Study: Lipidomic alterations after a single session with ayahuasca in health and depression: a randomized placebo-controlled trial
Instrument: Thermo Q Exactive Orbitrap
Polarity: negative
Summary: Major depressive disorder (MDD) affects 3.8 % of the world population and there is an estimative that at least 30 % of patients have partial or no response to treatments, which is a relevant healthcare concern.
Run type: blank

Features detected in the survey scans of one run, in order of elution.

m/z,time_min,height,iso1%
531.2837,6.86,6.8e4,-
261.1345,6.86,6.7e4,-
141.0115,6.87,2.5e5,-
357.1920,6.87,9.2e4,-
280.2364,6.87,7.5e4,-
569.2226,6.87,6.8e4,-
211.9314,6.89,9.0e4,-
183.0331,6.89,7.3e4,-
251.1482,6.89,7.3e4,-
140.9736,6.90,8.9e4,-
218.9633,6.90,8.7e4,-
176.9810,6.90,8.3e4,-
246.9943,6.90,8.1e4,-
378.9852,6.90,7.6e4,-
391.3159,6.90,7.4e4,-
229.1444,6.90,6.9e4,-
828.5764,6.91,7.9e4,-
423.3844,6.94,9.8e4,-
270.2522,6.94,8.9e4,-
259.1189,6.94,6.9e4,-
539.3459,6.95,7.2e4,-
216.9889,6.96,1.2e5,-
173.0455,6.96,9.0e4,-
155.1078,6.96,8.1e4,-
279.9180,6.97,2.0e5,-
445.2432,6.97,7.8e4,-
183.0047,6.98,8.4e4,-
356.9770,6.98,8.1e4,-
226.1451,6.98,7.1e4,-
215.1652,6.98,6.9e4,-
442.8666,7.00,1.0e5,-
285.2074,7.00,6.9e4,-
358.9518,7.00,6.9e4,-
479.3235,7.01,6.7e4,-
197.9632,7.02,1.4e5,-
490.8731,7.02,8.2e4,-
294.1796,7.02,7.3e4,-
352.9487,7.02,6.8e4,-
149.0607,7.03,7.6e4,-
381.0322,7.03,7.3e4,-
